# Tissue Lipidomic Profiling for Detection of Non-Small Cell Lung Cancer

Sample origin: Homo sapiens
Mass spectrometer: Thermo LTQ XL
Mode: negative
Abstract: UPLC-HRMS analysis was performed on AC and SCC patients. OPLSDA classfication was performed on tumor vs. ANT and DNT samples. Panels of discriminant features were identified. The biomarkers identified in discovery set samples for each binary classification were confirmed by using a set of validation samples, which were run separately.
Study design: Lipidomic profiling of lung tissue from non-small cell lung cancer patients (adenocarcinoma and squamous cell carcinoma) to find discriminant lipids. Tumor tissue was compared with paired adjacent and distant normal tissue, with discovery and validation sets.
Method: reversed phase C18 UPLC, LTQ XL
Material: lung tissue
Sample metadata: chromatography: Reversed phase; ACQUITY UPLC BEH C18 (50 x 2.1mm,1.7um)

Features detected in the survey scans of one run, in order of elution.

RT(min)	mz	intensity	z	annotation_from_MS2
0.88	500.2783	4.8e6	1
0.88	564.3304	2.2e6	1	LPC 18:2, C26H50NO7P [M+HCOO]-
0.88	557.2884	3.7e5	1
0.91	528.2730	8.8e5	1
0.91	526.2937	3.5e5	1
0.93	571.2885	2.0e6	1	LPI 16:0, C25H49O12P [M-H]-
0.93	476.2782	1.2e6	1	LPE 18:2, C23H44NO7P [M-H]-
0.93	299.2589	6.8e5	1
0.96	597.3043	1.9e6	1	LPI 18:1, C27H51O12P [M-H]-
0.96	522.2835	1.5e6	1	C24H45NO9P-
0.96	339.1997	1.2e6	1
0.96	337.2054	4.9e5	-
0.96	496.2680	3.3e5	-
0.99	483.2727	2.2e6	1	LPG 16:0, C22H45O9P [M-H]-
0.99	255.2326	7.6e5	1
0.99	444.3331	6.4e5	1
0.99	347.1713	4.8e5	-
1.02	509.2881	3.7e6	1
1.02	281.2483	5.1e5	1
1.02	381.2314	2.8e5	-
1.05	239.0592	6.1e5	-
1.05	470.3486	4.6e5	1
1.05	223.0277	3.0e5	-
1.07	528.3095	5.6e5	1	LPE 22:4, C27H48NO7P [M-H]-
1.10	540.3302	2.5e7	1
1.10	480.3099	4.9e5	1
1.10	391.2253	4.1e5	1
1.10	608.3181	3.4e5	1
1.13	566.3458	3.4e6	1	LPC 18:1, C26H52NO7P [M+HCOO]-
1.13	655.4211	6.4e5	1
1.13	691.3980	3.9e5	1
1.13	321.2103	3.9e5	1
1.13	769.4144	3.8e5	1
1.16	452.2781	1.0e7	1
1.19	478.2936	6.0e6	1	LPE 18:1, C23H46NO7P [M-H]-
1.19	506.2886	2.8e5	-
1.21	524.3349	1.1e6	1
1.24	301.2170	5.4e5	1
1.27	526.3511	1.3e6	1
1.27	489.2773	3.5e5	1
1.30	436.2830	1.3e7	1	C21H43NO6P-
1.30	554.3460	5.9e5	1
1.32	599.3198	1.4e7	1	LPI 18:0, C27H53O12P [M-H]-
1.32	524.2990	4.5e6	1
1.32	552.3669	6.3e5	1
1.32	390.2681	3.8e5	-
1.35	462.2989	3.4e6	1	C23H45NO6P-
1.35	438.2999	7.4e5	1
1.35	466.2936	5.8e5	1	LPE 17:0, C22H46NO7P [M-H]-
1.38	271.2277	9.5e5	1	C16H31O3-
1.38	472.3641	4.8e5	1
1.38	283.2639	4.1e5	-
1.41	511.3038	1.9e6	1	LPG 18:0, C24H49O9P [M-H]-
1.43	327.2327	3.1e6	1
1.43	141.8668	4.6e5	-
1.43	238.8577	4.1e5	-
1.43	185.8443	3.5e5	-
1.43	252.7773	2.9e5	-
1.46	187.8600	6.7e5	-
1.46	183.8473	5.0e5	-
1.46	189.8571	4.7e5	-
1.46	581.1400	3.2e5	1
1.46	143.8639	2.8e5	-
1.49	239.0591	1.4e6	-
1.49	223.0277	8.1e5	-
1.49	313.0783	6.6e5	-
1.54	568.3614	1.5e7	1	LPC 18:0, C26H54NO7P [M+HCOO]-
1.57	429.1052	5.2e6	1
1.57	439.1340	2.5e6	1
1.57	449.1630	1.6e6	1
1.57	450.2988	1.0e6	1
1.57	697.3689	9.8e5	1
1.57	607.4729	7.7e5	1	C40H63O4-
1.57	707.3975	5.8e5	-
1.57	433.0984	4.3e5	1
1.57	451.2830	4.0e5	-
1.57	427.1097	3.2e5	-
1.60	303.2326	4.1e7	1
1.60	265.1476	2.2e6	1
1.60	419.2566	1.4e6	1
1.60	132.8666	8.6e5	-
1.60	473.2823	6.3e5	1
1.60	134.8639	6.1e5	-
1.60	136.9085	3.8e5	-
1.60	360.7145	3.1e5	-
1.63	126.9037	5.0e6	-
1.63	329.2483	2.4e6	1
1.63	365.2460	8.8e5	1
1.63	157.8709	3.4e5	-
1.63	342.2467	3.3e5	1
1.63	455.1210	3.1e5	1
1.65	480.3092	3.3e7	1
1.65	580.2340	4.8e5	1
1.65	548.2966	4.3e5	-
1.68	667.5327	1.4e6	1
1.68	155.8730	6.4e5	-
1.68	506.3248	3.6e5	1
1.68	666.5361	3.3e5	-
1.68	427.2866	3.1e5	-
1.71	279.2326	2.8e6	1
1.71	126.8797	2.1e6	-
1.71	405.1053	1.5e6	1
1.71	128.8767	1.4e6	-
1.71	170.8697	1.2e6	-
1.71	415.1342	7.0e5	1
1.71	425.1631	4.7e5	-
1.76	355.3216	5.6e5	1
1.76	336.8585	2.9e5	-
1.79	226.8006	6.7e5	-
1.82	224.8029	9.4e5	-
1.88	554.3825	4.8e5	1
1.93	464.3143	1.3e7	1	C23H47NO6P-
2.02	466.3308	1.1e6	1
2.16	331.2642	3.7e5	1
2.21	313.0784	1.6e6	-
2.21	165.0397	7.3e5	-
2.21	655.1593	6.3e5	1
2.21	239.0593	3.9e5	-
2.21	314.0777	3.1e5	-
2.24	381.1055	6.0e5	1
2.27	255.2327	9.2e5	1
2.27	172.8668	8.9e5	-
2.27	265.1477	7.9e5	1
2.27	473.2824	3.0e5	1
2.30	174.9551	6.2e5	-
2.32	281.2484	1.4e6	1
2.32	407.1211	7.2e5	1
2.49	508.3407	3.2e5	1
2.52	197.8070	3.7e5	-
2.52	318.7371	3.5e5	-
2.55	465.3041	1.5e7	1
2.55	316.7389	8.4e5	-
2.80	561.3794	4.8e5	1
2.86	479.3200	4.6e5	1
2.91	492.3460	4.1e5	1
3.14	591.3902	5.2e5	1
3.26	493.3357	5.9e5	1
3.34	165.0397	1.3e6	-
3.34	729.1784	7.9e5	1
3.34	313.0784	5.1e5	-
3.34	254.7745	4.5e5	-
3.34	239.0592	4.3e5	-
3.34	149.0084	2.8e5	-
3.42	283.2641	9.9e5	1
3.42	189.8571	9.8e5	-
3.42	128.8768	8.9e5	-
3.42	409.1368	7.7e5	1
3.45	160.8411	1.5e7	-
3.45	162.8380	1.4e7	1
3.45	187.8601	1.5e6	-
3.45	126.8798	1.3e6	-
3.45	158.8457	9.3e5	-
3.45	265.1477	5.6e5	1
3.45	166.8320	4.4e5	-
3.45	161.8414	3.4e5	-
3.48	183.8474	1.2e6	-
3.48	141.8669	9.7e5	-
3.48	185.8444	7.3e5	-
3.48	143.8640	6.2e5	1
3.50	238.8578	9.3e5	-
3.50	252.7774	7.4e5	-
3.50	240.8549	5.8e5	-
3.64	593.4060	6.0e5	1
3.87	865.5032	2.8e5	1
4.07	841.5028	2.8e5	1
4.27	817.5029	1.0e6	1	PG 40:8, C46H75O10P [M-H]-
4.41	803.1971	3.0e5	1
4.44	239.0592	4.9e5	-
4.44	165.0397	2.8e5	-
4.50	793.5027	9.5e5	1	PG 38:6, C44H75O10P [M-H]-
4.50	247.8094	4.9e5	-
4.67	769.5025	2.6e6	1	PG 36:4, C42H75O10P [M-H]-
4.78	178.8794	3.3e5	-
5.06	819.5183	2.1e6	1	PG 40:7, C46H77O10P [M-H]-
5.09	719.5345	6.0e6	1	SM 32:1;O2, C37H75N2O6P [M+HCOO]-
5.15	722.4978	1.3e6	1
5.26	745.5501	6.5e6	1	SM 34:2;O2, C39H77N2O6P [M+HCOO]-
5.31	748.5132	1.4e6	1	C38H74NO8P [M+HCOO]-
5.31	874.5606	8.3e5	1
5.31	799.5327	5.3e5	-
5.45	183.8472	7.3e5	-
5.45	187.8599	5.8e5	-
5.45	185.8443	4.7e5	-
5.45	141.8668	3.9e5	-
5.45	189.8570	3.7e5	-
5.48	160.8409	1.7e7	-
5.48	162.8378	1.6e7	1
5.48	126.8796	5.2e6	-
5.48	128.8766	3.5e6	1
5.48	172.8666	2.2e6	-
5.48	248.9598	2.0e6	1
5.48	158.8455	1.0e6	-
5.48	238.8576	8.4e5	-
5.48	869.5337	7.2e5	1	PG 44:10, C50H79O10P [M-H]-
5.48	240.8546	5.2e5	-
5.48	166.8319	4.8e5	-
5.48	125.8718	4.0e5	-
5.48	174.8637	3.8e5	-
5.48	161.8412	3.5e5	-
5.48	154.9725	3.3e5	-
5.48	152.9768	2.8e5	-
5.48	170.8321	2.8e5	-
5.48	258.9153	2.8e5	-
5.51	795.5168	1.1e7	1	PG 38:5, C44H77O10P [M-H]-
5.51	769.5020	8.2e6	1
5.51	126.9036	7.5e6	-
5.51	170.8696	3.4e6	-
5.51	265.1474	2.6e6	1
5.51	743.4866	2.3e6	-
5.51	180.8985	2.1e6	-
5.51	822.5366	1.9e6	1
5.51	747.5086	1.8e6	-
5.51	138.9055	6.8e5	-
5.51	182.8955	6.7e5	-
5.51	719.4868	6.2e5	1	PG 32:1, C38H73O10P [M-H]-
5.51	845.5337	5.4e5	1
5.51	593.1887	3.3e5	1
5.51	124.8843	2.8e5	-
5.51	248.8865	2.8e5	-
5.51	197.9621	2.8e5	-
5.53	881.5178	7.3e6	1	PI 38:6, C47H79O13P [M-H]-
5.56	239.0589	1.1e6	-
5.56	877.2153	7.5e5	1
5.56	1151.7048	6.1e5	1
5.56	223.0274	5.8e5	-
5.56	313.0780	5.0e5	1
5.62	806.4976	5.0e5	-
5.64	771.5171	9.1e7	1
5.64	745.5021	1.6e7	1	PG 34:2, C40H75O10P [M-H]-
5.64	793.5015	5.8e6	1
5.64	146.9373	3.4e6	1
5.64	190.9273	3.3e6	1
5.64	136.9084	2.1e6	1
5.64	786.5068	2.0e6	1	PE 40:8, C45H74NO8P [M-H]-
5.64	907.5335	1.5e6	1	PI 40:7, C49H81O13P [M-H]-
5.64	744.4914	1.2e6	-
5.64	871.5487	1.1e6	1	PG 44:9, C50H81O10P [M-H]-
5.64	531.3491	1.0e6	1
5.64	336.8582	8.9e5	-
5.64	383.3526	7.0e5	1
5.64	710.4766	4.8e5	1
5.64	102.9473	2.9e5	-
5.67	797.5311	4.3e6	1
5.67	819.5177	3.1e6	1	PG 40:7, C46H77O10P [M-H]-
5.67	778.5133	2.0e6	1
5.67	807.5009	1.5e6	1
5.67	824.5444	1.4e6	-	C44H78NO8P [M+HCOO]-
5.67	736.4909	1.0e6	1
5.67	505.3500	7.7e5	1
5.67	473.2821	7.1e5	-
5.67	847.5479	5.2e5	1
5.67	832.5118	3.5e5	-
5.67	742.5469	3.3e5	1
5.67	293.1784	2.8e5	-
5.70	850.5598	2.5e6	1	C46H80NO8P [M+HCOO]-
5.70	800.5445	1.9e6	1	C42H78NO8P [M+HCOO]-
5.70	479.3508	2.9e5	1
5.73	857.5181	1.1e7	1	PI 36:4, C45H79O13P [M-H]-
5.75	821.5328	3.9e6	-	PG 40:6, C46H79O10P [M-H]-
5.78	825.5479	6.5e5	-
5.81	733.5499	1.4e6	1
5.84	693.4710	3.4e5	1
6.00	826.5605	4.4e6	1
6.03	883.5339	5.8e6	1	PI 38:5, C47H81O13P [M-H]-
6.03	782.4979	6.3e5	1	C42H73NO10P-
6.06	231.9311	3.3e5	-
6.06	909.5504	2.9e5	1
6.08	712.4922	2.9e5	1
6.11	762.5053	1.0e6	1	PE 38:6, C43H74NO8P [M-H]-
6.14	833.5187	3.2e6	1	PI 34:2, C43H79O13P [M-H]-
6.14	719.4870	8.2e5	-	PG 32:1, C38H73O10P [M-H]-
6.14	763.5611	3.9e5	1
6.17	736.4916	4.7e5	1	PE 36:5, C41H72NO8P [M-H]-
6.22	769.5025	1.5e6	1	PG 36:4, C42H75O10P [M-H]-
6.25	859.5334	3.2e6	1	PI 36:3, C45H81O13P [M-H]-
6.28	758.4976	9.6e5	1	C40H73NO10P-
6.31	795.5183	1.1e6	1	PG 38:5, C44H77O10P [M-H]-
6.34	788.5467	5.4e5	1
6.39	850.5602	4.7e6	1	C47H81NO10P-
6.39	738.5080	1.2e6	1	PE 36:4, C41H74NO8P [M-H]-
6.45	544.4496	2.9e5	1
6.47	745.5027	6.0e6	1
6.47	622.4657	1.4e6	-
6.47	876.5757	6.7e5	1	C48H82NO8P [M+HCOO]-
6.47	784.5128	6.0e5	1	C42H75NO10P-
6.47	823.5484	4.8e5	-
6.50	747.6188	4.4e5	-
6.58	771.5171	3.3e6	1
6.58	554.4782	2.1e6	1	C33H64NO5-
6.58	623.4690	5.0e5	1
6.64	815.5532	6.3e5	1
6.64	747.6349	4.0e5	-
6.67	747.5651	6.5e7	1
6.67	687.5366	1.9e6	1
6.67	737.5372	6.8e5	1
6.69	750.5279	1.6e7	1	C38H76NO8P [M+HCOO]-
6.69	871.5329	5.2e5	1	PI 37:4, C46H81O13P [M-H]-
6.78	773.5327	8.3e6	1	PG 36:2, C42H79O10P [M-H]-
6.78	648.4813	2.6e6	1
6.78	906.6155	8.8e5	1
6.78	570.4651	7.1e5	1
6.80	580.4938	4.4e6	1	C35H66NO5-
6.80	747.5215	2.7e6	1
6.86	776.5440	1.8e7	1
6.86	762.5069	3.4e6	1	PE 38:6, C43H74NO8P [M-H]-
6.86	773.5796	1.1e6	1
6.89	816.5284	3.1e5	1
6.91	826.5597	3.3e7	1
6.91	720.4970	1.8e6	1	C41H72NO7P [M-H]-
6.94	852.5750	6.4e6	1	C47H83NO10P-
6.94	788.5225	1.4e6	1	PE 40:7, C45H76NO8P [M-H]-
7.05	239.0590	9.2e5	-
7.05	165.0396	7.9e5	-
7.05	314.0772	2.8e5	-
7.08	313.0781	1.2e6	-
7.08	951.2338	9.0e5	1
7.08	223.0275	6.4e5	-
7.08	834.5644	3.4e5	1
7.08	879.5943	3.2e5	1
7.11	909.5490	6.4e5	1	PI 40:6, C49H83O13P [M-H]-
7.19	792.5312	4.5e5	1
7.19	870.5479	3.2e5	1
7.19	802.4817	3.0e5	1
7.21	802.5597	5.2e7	1
7.21	878.5913	5.8e5	-	C48H84NO8P [M+HCOO]-
7.24	834.5284	4.6e6	-	C46H77NO10P-
7.27	744.5633	7.1e5	1
7.32	828.5750	1.6e7	1
7.35	688.4918	5.5e5	1
7.38	738.5076	7.4e6	1	PE 36:4, C41H74NO8P [M-H]-
7.38	749.5803	4.3e6	1	SM 34:0;O2, C39H81N2O6P [M+HCOO]-
7.41	821.5335	2.9e5	-
7.49	835.5329	4.8e6	1	PI 34:1, C43H81O13P [M-H]-
7.52	764.5203	4.7e6	1	PE 38:5, C43H76NO8P [M-H]-
7.57	568.4940	9.6e5	1	C34H66NO5-
7.60	885.5492	3.4e7	1
7.60	761.5810	7.8e5	1
7.63	911.5646	5.6e5	1	PI 40:5, C49H85O13P [M-H]-
7.63	231.9309	4.8e5	-
7.65	810.5648	4.0e6	1
7.65	764.5461	1.6e6	1
7.68	746.5125	9.4e6	-
7.71	721.5022	2.9e6	-	PG 32:0, C38H75O10P [M-H]-
7.71	760.5131	2.4e6	1	C40H75NO10P-
7.71	836.5806	7.5e5	1
7.74	714.5075	5.8e6	1	PE 34:2, C39H74NO8P [M-H]-
7.82	810.5290	6.4e6	1
7.82	772.5280	2.0e6	-
7.82	790.5629	1.1e6	1
7.82	837.5449	9.6e5	-
7.87	747.5174	1.0e7	-	PG 34:1, C40H77O10P [M-H]-
7.87	840.5748	5.3e5	1
7.87	316.7386	3.0e5	-
7.90	740.5233	7.6e6	1	PE 36:3, C41H76NO8P [M-H]-
7.90	861.5492	5.5e6	1	PI 36:2, C45H83O13P [M-H]-
7.99	797.5335	6.4e5	1	PG 38:4, C44H79O10P [M-H]-
8.01	812.5804	3.4e6	1
8.04	786.5642	1.1e6	1
8.10	838.5959	2.9e6	1
8.12	773.5330	5.6e6	1	PG 36:2, C42H79O10P [M-H]-
8.15	786.5288	8.5e6	1	C42H77NO10P-
8.23	816.5757	9.2e5	1	C44H83NO10P-
8.23	582.5293	4.1e5	-
8.26	888.5676	1.0e6	1
8.29	854.5912	1.4e6	1	C46H84NO8P [M+HCOO]-
8.29	878.5913	9.3e5	1
8.34	581.5257	1.3e6	-	C35H69N2O4-
8.34	473.2821	4.3e5	1
8.37	722.5125	4.9e7	1	C41H74NO7P [M-H]-
8.37	664.4166	9.4e5	1
8.37	126.9036	9.3e5	-
8.37	880.6044	3.7e5	1
8.37	790.5380	3.0e5	-
8.37	672.4973	3.0e5	1
8.40	582.5095	2.0e7	1	C35H68NO5-
8.40	748.5271	1.7e7	1	C43H76NO7P [M-H]-
8.40	572.4808	3.9e6	1
8.40	599.4997	1.4e6	1
8.40	788.5799	8.6e5	1
8.40	575.4811	4.4e5	1
8.40	536.5032	3.1e5	1
8.48	752.5211	3.9e5	1
8.56	744.5189	4.0e5	1
8.56	846.5467	3.1e5	-
8.64	650.4970	5.6e6	1
8.64	574.4771	1.2e6	-
8.70	778.6192	3.3e5	1
8.73	778.5596	5.8e7	1
8.73	812.5437	5.0e6	1
8.73	768.5310	5.5e5	1
8.73	718.5353	3.8e5	-
8.78	775.5968	2.6e6	1	SM 36:1;O2, C41H83N2O6P [M+HCOO]-
8.78	761.5348	3.3e5	-
8.81	698.5124	4.0e6	1	C39H74NO7P [M-H]-
8.81	775.5485	2.9e6	-	PG 36:1, C42H81O10P [M-H]-
8.81	777.5554	3.8e5	-
8.81	760.5265	2.9e5	-
8.89	794.5452	3.6e5	1
8.89	872.5633	3.0e5	1
8.92	804.5751	4.6e7	1
